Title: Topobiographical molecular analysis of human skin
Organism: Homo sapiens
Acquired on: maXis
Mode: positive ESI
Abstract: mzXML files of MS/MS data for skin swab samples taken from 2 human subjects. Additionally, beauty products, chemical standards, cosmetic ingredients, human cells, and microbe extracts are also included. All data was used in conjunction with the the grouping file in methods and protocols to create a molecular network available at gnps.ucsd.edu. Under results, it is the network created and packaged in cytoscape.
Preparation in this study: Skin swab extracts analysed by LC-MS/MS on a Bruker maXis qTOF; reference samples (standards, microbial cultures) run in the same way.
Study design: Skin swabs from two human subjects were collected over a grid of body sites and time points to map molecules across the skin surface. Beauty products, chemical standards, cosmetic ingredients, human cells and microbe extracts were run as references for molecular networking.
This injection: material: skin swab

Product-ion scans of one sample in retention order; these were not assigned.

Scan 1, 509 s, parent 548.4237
[
[548.4252:100];
[539.9108:82];
[540.4171:41];
[173.1520:32];
[542.3896:24];
[295.2249:19];
[337.1051:18];
[277.2186:16];
[540.9166:15];
[269.7170:15];
[533.4514:14];
[542.8927:13];
[541.4155:12];
[543.3846:11]
]

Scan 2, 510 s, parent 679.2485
[
[365.1350:100];
[337.1032:47];
[366.1364:14];
[338.1072:12];
[367.1414:5];
[283.2634:3];
[677.4843:3];
[339.1093:2];
[335.8708:2];
[379.2510:2];
[167.8795:2];
[640.4985:2]
]

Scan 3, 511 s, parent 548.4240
[
[548.4245:100];
[539.9119:93];
[540.4142:32];
[540.9151:27];
[542.3932:27];
[115.1136:22];
[173.1550:22];
[269.7150:14];
[295.2264:14];
[542.8937:14];
[277.2148:13];
[231.1921:12];
[337.1008:11];
[175.1324:11]
]

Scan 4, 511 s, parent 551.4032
[
[551.4047:100];
[548.9285:90];
[540.4140:58];
[548.4222:49];
[539.9116:46];
[540.9151:42];
[542.3834:40];
[542.8918:35];
[549.4302:33];
[295.2238:32];
[272.1962:23];
[173.1548:22];
[117.0886:20];
[270.2179:20]
]

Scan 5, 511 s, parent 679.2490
[
[365.1348:100];
[337.1037:67];
[366.1378:27];
[338.1080:9];
[367.1464:4];
[283.2664:4];
[676.6067:3];
[677.4509:3];
[149.1325:3];
[223.0996:3];
[193.0112:2];
[365.0443:2];
[443.3132:2];
[676.4213:2]
]

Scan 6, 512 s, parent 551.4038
[
[540.4120:100];
[539.9150:88];
[551.4051:77];
[548.4294:76];
[548.9317:66];
[549.4274:47];
[540.9140:46];
[542.8933:32];
[173.1518:29];
[543.3935:28];
[542.3885:27];
[117.0931:21];
[231.1981:20];
[115.1111:19]
]

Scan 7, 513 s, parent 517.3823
[
[517.3840:100];
[515.3612:18];
[233.1165:12];
[365.1322:9];
[322.1823:7];
[477.2966:7];
[234.1204:6];
[433.0671:6];
[164.1117:6];
[239.1651:6];
[268.1515:6];
[123.9376:6];
[157.1076:6];
[223.1738:6]
]

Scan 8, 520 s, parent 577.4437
[
[577.4462:100];
[568.9297:28];
[261.1097:23];
[337.1003:23];
[338.1036:20];
[569.4356:18];
[115.1087:16];
[112.0843:15];
[173.1525:14];
[571.9116:14];
[365.1315:13];
[575.4622:12];
[574.4103:11];
[536.5743:10]
]

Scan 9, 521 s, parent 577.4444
[
[577.4457:100];
[568.9331:39];
[569.4343:33];
[337.1041:17];
[571.4030:14];
[173.1516:14];
[569.9328:13];
[365.1365:10];
[571.9175:9];
[214.1516:8];
[231.1951:8];
[338.1055:7];
[174.1543:6];
[570.4359:6]
]

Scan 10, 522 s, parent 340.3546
[
[340.3553:100];
[163.0744:47];
[338.1059:32];
[105.0320:27];
[338.1509:6];
[249.1775:4];
[121.1011:4];
[162.9525:4];
[338.3238:4]
]

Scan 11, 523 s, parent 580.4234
[
[580.4258:100];
[577.4459:86];
[577.9506:84];
[578.4487:51];
[568.9330:27];
[569.4354:26];
[571.4135:20];
[571.9125:19];
[569.9348:18];
[173.1520:17];
[117.0913:10];
[115.1116:8];
[241.1982:8];
[298.7388:8]
]

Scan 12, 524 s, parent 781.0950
[
[781.0936:100];
[365.1356:34];
[214.1517:17];
[337.1028:17];
[778.5648:13];
[773.0856:12];
[779.5896:12];
[151.1129:11];
[777.6004:11];
[772.0832:10];
[779.5066:9];
[778.0901:9];
[777.5168:8];
[129.1053:8]
]

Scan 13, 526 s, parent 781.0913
[
[781.0933:100];
[365.1335:34];
[115.1093:22];
[777.6107:21];
[117.0921:16];
[765.5671:14];
[337.1027:12];
[173.1493:11];
[134.9985:10];
[175.1540:10];
[231.1939:10];
[259.1755:10];
[141.1170:9];
[775.7976:9]
]

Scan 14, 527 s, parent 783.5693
[
[781.0969:100];
[783.5709:66];
[780.5939:64];
[781.5984:48];
[365.1349:35];
[173.1519:22];
[337.1011:13];
[175.1288:11];
[779.5886:11];
[781.1895:10];
[366.1392:9];
[773.5800:8];
[241.2110:8];
[429.2906:8]
]

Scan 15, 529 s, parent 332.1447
[
[149.0591:100];
[105.0329:25];
[150.0620:17];
[295.1855:6];
[149.9372:5];
[106.0335:4];
[231.1743:3];
[317.3117:3]
]

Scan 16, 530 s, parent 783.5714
[
[780.5905:100];
[781.0963:100];
[783.5699:97];
[781.5963:67];
[365.1359:46];
[173.1528:29];
[115.1121:16];
[117.0910:13];
[231.1948:12];
[289.2360:11];
[337.1041:11];
[769.6021:11];
[773.0784:10];
[260.2291:10]
]

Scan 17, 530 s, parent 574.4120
[
[574.4155:100];
[317.1700:62];
[337.1034:60];
[365.1383:43];
[227.1955:39];
[277.2121:36];
[539.4357:34];
[119.0901:25];
[233.1799:25];
[307.1804:23];
[108.0898:23];
[247.2448:23];
[337.1658:23];
[572.3884:23]
]

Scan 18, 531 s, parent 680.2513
[
[365.1344:100];
[337.1048:49];
[366.1378:17];
[338.1063:10];
[663.4526:8];
[383.1402:4];
[664.4547:4];
[439.1985:4];
[367.1470:3];
[327.0770:3];
[384.1445:3];
[283.2635:3];
[339.1128:2];
[607.3771:2]
]

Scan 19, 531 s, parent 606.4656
[
[606.4672:100];
[365.1337:89];
[598.4344:23];
[366.1330:20];
[173.1521:18];
[600.9322:18];
[597.9443:17];
[337.1030:16];
[600.4399:16];
[367.1375:15];
[233.1737:15];
[291.2195:14];
[267.1553:13];
[575.4528:13]
]

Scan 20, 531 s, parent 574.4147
[
[337.1048:100];
[574.4162:95];
[365.1344:36];
[261.1086:29];
[366.1352:28];
[317.1685:26];
[227.1954:25];
[409.3423:22];
[105.0644:21];
[204.1523:19];
[381.3549:19];
[571.4058:19];
[117.0959:18];
[225.1115:18]
]

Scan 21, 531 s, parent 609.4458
[
[423.3621:100];
[609.4512:87];
[606.9666:87];
[607.4625:48];
[424.3647:43];
[606.4653:39];
[267.1550:30];
[295.2233:20];
[309.2605:15];
[115.1067:14];
[365.1339:14];
[597.9610:14];
[598.4572:14];
[577.4743:14]
]

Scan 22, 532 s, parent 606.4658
[
[606.4662:100];
[597.9526:24];
[365.1331:18];
[173.1509:14];
[598.4515:13];
[598.4974:10];
[603.4089:10];
[366.1411:9];
[117.0915:9];
[261.1097:9];
[598.9557:9];
[600.4183:5];
[231.1942:5];
[604.4453:5]
]

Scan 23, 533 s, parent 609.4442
[
[606.9702:100];
[606.4662:96];
[609.4470:95];
[607.4709:63];
[423.3601:41];
[597.9545:33];
[424.3628:24];
[600.4375:20];
[173.1519:20];
[598.4556:19];
[598.9555:12];
[269.7171:11];
[365.1348:10];
[185.1322:10]
]

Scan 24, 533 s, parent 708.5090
[
[365.1344:100];
[366.1375:31];
[663.4532:11];
[708.5106:7];
[383.1395:6];
[327.0748:5];
[439.1993:5];
[440.2067:5];
[664.4609:3];
[384.1446:3];
[367.1392:3];
[328.0847:3];
[495.2645:2]
]

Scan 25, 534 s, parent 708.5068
[
[365.1353:100];
[366.1366:22];
[708.5098:11];
[383.1391:9];
[367.1393:9];
[439.2041:9];
[663.4550:8];
[495.2618:6];
[327.0765:6];
[664.4523:5];
[440.2056:4];
[384.1445:3];
[496.2628:3];
[607.3901:2]
]

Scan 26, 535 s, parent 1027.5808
[
[365.1347:100];
[366.1389:22];
[685.4437:14];
[367.1416:7];
[1027.5828:6];
[496.2536:6];
[552.3304:6];
[439.2003:4];
[687.4230:4];
[317.1630:4];
[686.4331:3];
[663.4467:3];
[665.4553:3];
[279.7004:3]
]

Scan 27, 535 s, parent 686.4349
[
[686.4352:100];
[684.4961:69];
[403.2390:38];
[365.1360:35];
[309.2792:33];
[384.1434:32];
[405.2457:27];
[666.4586:24];
[225.1293:23];
[175.1487:23];
[292.2163:23];
[322.2438:23];
[141.1122:22];
[301.2230:22]
]

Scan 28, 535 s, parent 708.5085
[
[365.1352:100];
[366.1374:32];
[663.4533:20];
[708.5094:14];
[439.2006:10];
[383.1371:8];
[664.4561:8];
[495.2612:7];
[440.2044:6];
[367.1403:5];
[327.0750:4];
[328.0743:3];
[251.0490:3];
[384.1403:3]
]

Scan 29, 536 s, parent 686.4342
[
[686.4391:100];
[665.4658:29];
[365.1333:22];
[671.4691:19];
[199.1328:18];
[243.1727:18];
[670.5163:18];
[385.2669:17];
[95.0835:16];
[235.1573:16];
[339.2498:16];
[406.8202:16];
[233.0736:16];
[301.2196:16]
]

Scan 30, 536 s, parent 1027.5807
[
[365.1348:100];
[366.1369:30];
[685.4360:12];
[686.4385:6];
[440.2009:6];
[367.1411:5];
[495.2602:4];
[664.4542:4];
[1027.5784:4];
[496.2675:2];
[665.4636:2];
[663.4500:2]
]

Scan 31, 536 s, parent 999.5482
[
[337.1047:100];
[338.1061:17];
[685.4352:12];
[686.4348:9];
[687.4354:6];
[339.1087:5];
[999.5528:4];
[335.2194:3];
[467.3187:3];
[664.4830:3];
[338.0683:2];
[997.7209:2];
[362.9091:2];
[279.1557:2]
]

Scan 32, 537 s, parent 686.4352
[
[686.4407:100];
[384.1418:22];
[440.2105:20];
[401.2258:16];
[666.4640:16];
[517.3887:15];
[343.9019:14];
[683.4771:14];
[215.1568:13];
[291.2271:13];
[231.2018:13];
[322.2227:13];
[665.4580:13];
[206.1401:12]
]

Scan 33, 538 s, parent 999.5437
[
[337.1032:100];
[338.1080:23];
[685.4366:14];
[686.4371:9];
[999.5535:6];
[339.1089:5];
[688.4375:3];
[947.6473:2];
[336.8595:2];
[351.8409:2];
[518.3046:2];
[371.2281:2];
[444.0213:2];
[495.4246:2]
]

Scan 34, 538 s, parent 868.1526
[
[868.1611:100];
[173.1551:29];
[255.2321:24];
[866.6425:19];
[115.1130:17];
[117.0888:17];
[175.1315:16];
[231.1931:15];
[864.7236:13];
[116.1149:12];
[293.2202:12];
[382.9878:12];
[234.1830:11];
[864.9641:11]
]

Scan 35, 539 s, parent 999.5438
[
[337.1023:100];
[338.1072:28];
[685.4366:21];
[339.1083:6];
[686.4277:5];
[687.4415:5];
[676.9879:3];
[687.4938:3];
[373.0842:3];
[665.4706:3];
[161.0924:3];
[315.0000:3];
[598.3641:3];
[483.3733:2]
]

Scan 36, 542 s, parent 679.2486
[
[365.1355:100];
[337.1036:46];
[366.1398:20];
[663.4534:12];
[439.2025:11];
[338.1076:10];
[664.4557:8];
[383.1425:7];
[327.0765:6];
[495.2641:4];
[283.2604:3];
[367.1407:3];
[307.1023:2];
[676.6083:2]
]

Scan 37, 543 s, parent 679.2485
[
[365.1348:100];
[337.1035:52];
[366.1373:25];
[338.1071:12];
[663.4514:9];
[367.1412:5];
[383.1398:4];
[283.2589:3];
[368.1419:3];
[495.2638:3];
[664.4555:3];
[339.1075:2];
[439.2023:2]
]

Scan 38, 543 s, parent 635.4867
[
[635.4837:100];
[626.9747:16];
[173.1552:14];
[283.2579:13];
[115.1135:12];
[365.1269:11];
[627.4810:10];
[628.4660:10];
[633.5264:9];
[337.0995:8];
[617.4529:8];
[328.2617:8];
[627.9579:7];
[298.2663:7]
]

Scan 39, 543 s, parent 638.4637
[
[638.4724:100];
[635.4902:86];
[635.9939:83];
[626.9804:43];
[636.4869:36];
[231.1957:22];
[627.4755:22];
[337.1047:21];
[241.1987:20];
[117.0895:16];
[293.1733:14];
[445.3066:14];
[175.1093:14];
[173.1529:14]
]

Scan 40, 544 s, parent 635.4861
[
[635.4889:100];
[627.4803:16];
[626.9733:15];
[629.4519:11];
[173.1561:10];
[117.0907:9];
[115.1097:8];
[269.7159:8];
[632.5020:8];
[627.9702:8];
[231.1917:8];
[628.4789:7];
[270.2218:7];
[630.4581:7]
]

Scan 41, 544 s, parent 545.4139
[
[545.4181:100];
[261.1451:24];
[337.1025:13];
[251.1459:11];
[543.3771:11];
[205.0397:8];
[117.0917:7];
[151.0690:7];
[421.8786:7];
[526.2966:7];
[151.1472:7];
[179.1019:7];
[226.1150:7];
[542.3673:7]
]

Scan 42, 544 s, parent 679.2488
[
[365.1357:100];
[337.1036:64];
[366.1383:28];
[338.1064:12];
[283.2623:6];
[367.1423:5];
[663.4523:5];
[383.1372:5];
[327.0764:3];
[664.4524:3];
[368.1492:2]
]

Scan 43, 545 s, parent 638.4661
[
[635.4885:100];
[638.4674:91];
[635.9907:85];
[636.4885:49];
[626.9717:27];
[627.4797:19];
[117.0922:17];
[365.1340:17];
[173.1513:16];
[115.1129:14];
[628.4789:14];
[629.4548:13];
[269.7208:12];
[174.1583:9]
]

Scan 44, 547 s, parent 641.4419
[
[637.9656:100];
[638.4681:97];
[638.9691:59];
[641.4465:29];
[639.4709:24];
[629.4501:9];
[173.1511:8];
[214.1552:8];
[243.1795:7];
[117.0900:6];
[369.2596:5];
[639.5420:5];
[115.1120:5];
[283.2603:5]
]

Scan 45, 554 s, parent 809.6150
[
[809.6136:100];
[283.2610:24];
[365.1342:16];
[173.1531:10];
[231.1933:10];
[429.2855:10];
[284.2655:9];
[807.5455:7];
[175.1356:7];
[117.0898:6];
[337.1029:6];
[806.5853:6];
[806.6796:5];
[214.1576:5]
]

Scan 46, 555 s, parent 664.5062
[
[664.5087:100];
[115.1088:21];
[656.4972:21];
[173.1543:19];
[661.4512:13];
[309.2815:13];
[353.0719:12];
[117.0899:12];
[655.9929:12];
[662.5165:11];
[658.4833:11];
[175.1301:10];
[662.9989:10];
[325.2018:10]
]

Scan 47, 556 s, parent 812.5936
[
[809.6127:100];
[810.1163:77];
[812.5923:77];
[810.6143:46];
[117.0917:26];
[283.2623:24];
[173.1508:17];
[327.7649:14];
[365.1383:13];
[233.1716:12];
[284.2726:12];
[808.6155:12];
[371.2354:12];
[349.2609:11]
]

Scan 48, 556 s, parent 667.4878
[
[664.5080:100];
[665.0117:89];
[667.4903:75];
[665.5147:35];
[173.1530:17];
[269.7197:13];
[325.1965:12];
[658.4842:12];
[115.1116:11];
[223.1322:11];
[117.0937:11];
[655.9959:10];
[231.1879:9];
[387.2584:8]
]

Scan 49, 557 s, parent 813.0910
[
[810.1154:100];
[810.6199:51];
[809.6112:39];
[813.0963:22];
[173.1517:19];
[365.1362:18];
[811.1155:16];
[283.2641:10];
[284.2659:9];
[289.2331:8];
[366.1409:8];
[232.1932:7];
[231.1939:7];
[115.1116:7]
]

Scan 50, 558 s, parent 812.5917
[
[812.5937:100];
[809.6155:86];
[810.6187:80];
[810.1174:73];
[115.1118:29];
[284.2625:24];
[283.2621:23];
[117.0908:20];
[173.1523:19];
[809.6993:16];
[175.1382:10];
[231.1959:10];
[269.7206:9];
[365.1349:9]
]

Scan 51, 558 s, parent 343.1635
[
[163.0737:100];
[105.0329:60];
[106.0332:11];
[164.0777:11];
[217.0827:9];
[311.2121:8];
[77.9140:6];
[247.8859:6];
[163.1046:6];
[280.1960:6];
[285.1900:6];
[123.0780:5];
[241.1739:5];
[327.2234:5]
]

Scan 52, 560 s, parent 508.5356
[
[284.2900:100];
[256.2602:78];
[365.1317:78];
[270.9785:72];
[337.1047:67];
[425.3405:61];
[338.1049:57];
[242.2994:54];
[268.3145:52];
[409.2865:52];
[97.1006:50];
[151.1106:50];
[227.2166:50];
[423.0025:50]
]

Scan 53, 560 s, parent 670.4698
[
[667.4903:100];
[666.9876:80];
[667.9890:46];
[670.4677:39];
[668.4910:20];
[658.9825:7];
[173.1513:7];
[369.2501:5];
[115.1115:5];
[243.1735:4];
[301.2157:4];
[658.4720:4];
[231.1954:3];
[311.2172:3]
]

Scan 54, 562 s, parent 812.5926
[
[810.1175:100];
[809.6168:87];
[812.5947:77];
[810.6177:65];
[173.1529:21];
[283.2617:16];
[115.1109:12];
[117.0896:9];
[284.2662:8];
[233.1744:8];
[365.1316:6];
[808.6923:6];
[175.1294:5];
[231.1938:5]
]

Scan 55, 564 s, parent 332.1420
[
[149.0588:100];
[105.0331:25];
[150.0611:17];
[106.0360:9];
[295.1918:5];
[151.0671:3];
[121.0595:3];
[135.0017:3];
[137.0957:3];
[215.1363:3]
]

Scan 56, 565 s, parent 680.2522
[
[365.1342:100];
[337.1042:57];
[366.1373:28];
[338.1058:13];
[367.1394:4]
]

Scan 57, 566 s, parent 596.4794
[
[295.1888:100];
[183.0999:32];
[213.1093:17];
[277.1748:17];
[259.1691:15];
[296.1922:13];
[561.4943:9];
[283.2620:9];
[278.1840:9];
[125.0563:8];
[205.1157:8];
[137.1026:7];
[279.2318:7];
[204.1551:6]
]

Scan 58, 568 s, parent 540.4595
[
[211.1322:100];
[537.5336:29];
[538.5386:26];
[193.1221:16];
[282.2820:15];
[212.1366:12];
[283.2809:11];
[250.2496:10];
[299.3039:10];
[99.0434:9];
[281.2945:8];
[504.4804:8];
[254.2449:7];
[255.2436:7]
]

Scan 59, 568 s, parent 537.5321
[
[537.5331:100];
[282.2795:87];
[211.1314:87];
[254.2469:41];
[281.2952:28];
[299.3058:21];
[310.3106:19];
[283.2804:18];
[175.1109:18];
[193.1219:18];
[365.1367:14];
[309.3189:13];
[337.1078:13];
[253.2581:12]
]

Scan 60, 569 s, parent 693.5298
[
[693.5293:100];
[691.5126:17];
[381.1096:14];
[173.1523:9];
[309.2758:8];
[231.1929:6];
[117.0900:6];
[690.5974:6];
[256.2318:5];
[353.0821:5];
[115.1108:5];
[445.3163:5];
[685.5179:4];
[686.0265:4]
]

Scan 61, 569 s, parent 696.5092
[
[693.5278:100];
[696.5100:90];
[694.0323:87];
[694.5330:40];
[173.1540:16];
[685.0242:16];
[309.2786:13];
[115.1107:12];
[685.5203:11];
[381.1123:11];
[694.8463:10];
[298.7391:9];
[686.0266:9];
[283.2622:8]
]

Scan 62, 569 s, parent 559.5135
[
[559.5135:100];
[265.1255:9];
[337.0988:8];
[213.0967:8];
[495.4088:8];
[541.4362:8];
[151.1054:7];
[523.4216:7];
[195.1353:6];
[215.1273:6]
]

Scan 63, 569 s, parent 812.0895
[
[809.6109:100];
[810.1138:66];
[812.0905:58];
[809.6782:22];
[283.2613:17];
[808.6826:14];
[115.1097:13];
[117.0909:11];
[231.1924:9];
[173.1507:8];
[233.1754:8];
[284.2646:7];
[365.1311:7];
[809.1066:6]
]

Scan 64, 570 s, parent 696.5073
[
[693.5285:100];
[696.5075:99];
[694.0275:84];
[694.5297:59];
[173.1531:15];
[381.1067:12];
[685.5178:11];
[233.1735:11];
[281.2448:11];
[115.1102:10];
[231.1964:10];
[685.0132:8];
[371.2385:7];
[117.0903:7]
]

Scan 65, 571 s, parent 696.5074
[
[696.5101:100];
[693.5305:98];
[694.0322:91];
[694.5326:39];
[115.1105:12];
[173.1531:12];
[685.5156:8];
[685.0142:8];
[231.1938:7];
[117.0903:6];
[381.1060:5];
[269.7205:5];
[175.1299:4];
[233.1716:4]
]

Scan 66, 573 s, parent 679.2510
[
[365.1346:100];
[337.1039:37];
[366.1380:18];
[338.1086:11];
[339.1090:3];
[367.1396:2]
]

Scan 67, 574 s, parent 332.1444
[
[149.0587:100];
[105.0328:23];
[150.0621:14];
[295.1920:3];
[149.0330:3];
[197.9814:3];
[107.9616:2];
[153.1187:2];
[249.2181:2];
[210.1210:2];
[106.0375:2]
]

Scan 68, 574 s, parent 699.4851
[
[696.5118:100];
[696.0094:89];
[697.0116:54];
[699.4889:45];
[697.5140:19];
[173.1516:10];
[309.2766:9];
[343.1512:6];
[687.9966:6];
[429.2802:6];
[115.1118:5];
[163.0754:5];
[214.1516:4];
[543.3869:4]
]

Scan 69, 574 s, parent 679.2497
[
[365.1357:100];
[337.1044:47];
[366.1380:23];
[338.1077:9];
[367.1406:4];
[339.1056:2]
]

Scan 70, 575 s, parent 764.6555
[
[283.2610:100];
[764.6589:89];
[323.2914:27];
[284.2670:22];
[307.2590:17];
[365.1355:17];
[309.2742:16];
[738.5128:14];
[763.0863:14];
[170.1075:13];
[269.2237:13];
[192.9478:12];
[275.1737:12];
[297.2852:12]
]

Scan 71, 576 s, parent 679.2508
[
[365.1341:100];
[337.1031:51];
[366.1378:20];
[338.1060:10];
[283.2636:3];
[367.1369:2]
]

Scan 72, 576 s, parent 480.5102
[
[480.5123:100];
[141.1134:50];
[465.3626:11];
[133.0878:10];
[435.3684:10];
[283.1679:8];
[138.1313:7];
[233.1769:7];
[338.1226:7];
[392.8119:7];
[107.9658:7];
[284.1739:7];
[315.0072:7];
[183.0184:6]
]

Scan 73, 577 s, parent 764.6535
[
[283.2621:100];
[764.6592:85];
[761.5825:21];
[284.2658:20];
[267.1628:13];
[762.6431:13];
[337.1061:12];
[323.2931:11];
[366.1341:11];
[465.3737:11];
[117.0945:10];
[185.1277:10];
[250.9085:9];
[527.4102:9]
]

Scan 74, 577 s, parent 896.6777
[
[896.6755:100];
[117.0899:62];
[173.1528:36];
[115.1123:29];
[893.6086:24];
[231.1966:19];
[175.1350:17];
[553.2700:17];
[894.7032:17];
[216.1729:15];
[234.1759:15];
[560.9424:15];
[233.1681:14];
[553.4244:14]
]

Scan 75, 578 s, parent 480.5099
[
[480.5125:100];
[141.1141:20];
[465.3692:9];
[112.0858:9];
[256.2598:8];
[337.1038:6];
[281.1422:5];
[283.1760:5];
[257.2664:5];
[435.3637:5];
[135.0018:5];
[229.2349:5];
[281.2355:5];
[107.0875:4]
]

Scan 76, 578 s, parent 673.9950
[
[365.1349:100];
[337.1038:40];
[307.2592:34];
[283.2637:27];
[309.2774:21];
[674.0043:19];
[671.4830:17];
[133.0821:16];
[243.0984:13];
[247.0167:11];
[672.4280:10];
[569.7917:9];
[91.0502:8];
[256.9193:8]
]

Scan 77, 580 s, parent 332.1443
[
[149.0588:100];
[105.0316:23];
[150.0617:13];
[130.0581:4];
[290.9704:4];
[295.2421:4];
[151.0946:4];
[145.1078:3];
[267.1593:3];
[106.0358:3];
[209.1202:3];
[245.9864:3];
[106.8613:3];
[119.0835:3]
]

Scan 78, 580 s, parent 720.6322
[
[283.2597:100];
[720.6323:70];
[718.6278:34];
[284.2657:27];
[381.1072:23];
[382.1174:19];
[718.5284:16];
[307.2621:15];
[714.0388:15];
[115.1117:14];
[365.1334:12];
[717.5330:12];
[175.1329:11];
[327.2766:11]
]

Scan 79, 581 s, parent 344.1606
[
[163.0741:100];
[105.0316:41];
[164.0798:17];
[293.2063:11];
[291.1852:9];
[129.0646:8];
[127.1161:6];
[225.1502:6];
[289.9673:6];
[307.1418:6];
[145.0695:6];
[211.1686:5];
[117.0636:5];
[161.9817:5]
]

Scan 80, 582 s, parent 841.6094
[
[838.6328:100];
[839.1368:86];
[841.6110:64];
[839.6440:62];
[173.1524:20];
[680.6302:17];
[117.0918:13];
[270.2553:13];
[365.1403:13];
[821.3001:13];
[285.8282:11];
[498.3754:11];
[175.1307:11];
[328.2556:11]
]

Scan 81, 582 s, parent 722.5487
[
[722.5496:100];
[283.2628:63];
[720.6316:31];
[381.1066:27];
[173.1532:18];
[714.5408:16];
[115.1093:14];
[117.0885:13];
[720.5654:12];
[365.1287:11];
[714.0447:10];
[720.2133:9];
[720.0087:9];
[279.1584:8]
]

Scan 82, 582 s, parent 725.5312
[
[723.0505:100];
[722.5526:66];
[725.5281:45];
[723.5569:37];
[381.1112:24];
[115.1134:18];
[722.6462:16];
[175.1294:14];
[721.3373:12];
[722.3248:11];
[723.4680:11];
[174.1572:10];
[714.0391:10];
[337.0990:10]
]

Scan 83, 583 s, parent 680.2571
[
[365.1344:100];
[337.1031:59];
[366.1388:29];
[338.1065:16];
[367.1386:3];
[339.1110:3];
[283.2625:3]
]

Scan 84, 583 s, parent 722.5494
[
[722.5512:100];
[720.6272:25];
[283.2625:23];
[173.1539:14];
[381.1105:11];
[115.1104:11];
[714.5411:10];
[233.1752:7];
[365.1354:7];
[284.2649:6];
[382.1104:6];
[715.0463:5];
[717.0197:4];
[118.0940:4]
]

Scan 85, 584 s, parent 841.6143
[
[839.1361:100];
[838.6334:100];
[841.6129:62];
[839.6387:51];
[175.1315:19];
[173.1518:18];
[117.0906:16];
[227.1985:16];
[233.1702:10];
[662.6093:10];
[115.1129:9];
[425.3109:9];
[231.1946:8];
[601.4992:8]
]

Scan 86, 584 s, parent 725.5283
[
[722.5494:100];
[725.5294:86];
[723.0541:80];
[723.5533:29];
[173.1528:10];
[381.1063:8];
[291.2139:6];
[714.0310:6];
[716.5145:5];
[117.0888:5];
[115.1114:5];
[233.1720:4];
[269.7158:4];
[365.1389:4]
]

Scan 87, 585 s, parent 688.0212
[
[309.2787:100];
[688.0244:73];
[310.2813:35];
[686.4950:19];
[349.2052:14];
[403.2346:12];
[365.1328:10];
[685.5052:10];
[107.9697:8];
[227.1352:8];
[261.1072:8];
[287.9596:8];
[302.1343:8];
[145.0981:8]
]

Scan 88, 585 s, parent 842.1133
[
[839.1359:100];
[838.6316:88];
[839.6410:74];
[842.1125:59];
[173.1521:23];
[840.1371:20];
[231.1980:19];
[115.1121:17];
[227.1969:13];
[233.1743:13];
[215.1622:11];
[234.1794:10];
[838.5633:10];
[835.4963:10]
]

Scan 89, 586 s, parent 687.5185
[
[309.2754:100];
[687.5172:76];
[310.2814:29];
[684.5756:16];
[685.5182:10];
[308.2625:9];
[684.5014:9];
[588.0923:9];
[683.5626:9];
[247.2454:8];
[309.3299:8];
[365.1349:8];
[137.0023:8];
[227.1980:8]
]

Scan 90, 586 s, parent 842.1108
[
[838.6276:100];
[839.6353:87];
[839.1345:80];
[842.1165:59];
[840.1334:30];
[115.1111:22];
[173.1525:21];
[175.1349:15];
[231.1929:14];
[389.2490:12];
[227.2000:12];
[369.2563:12];
[117.0905:11];
[233.1766:11]
]

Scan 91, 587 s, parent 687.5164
[
[309.2768:100];
[687.5181:83];
[310.2794:23];
[365.1307:16];
[307.2655:16];
[685.4999:11];
[600.4856:10];
[247.2370:9];
[243.1740:9];
[321.2477:8];
[273.1916:8];
[600.4174:8];
[270.2519:7];
[615.4418:7]
]
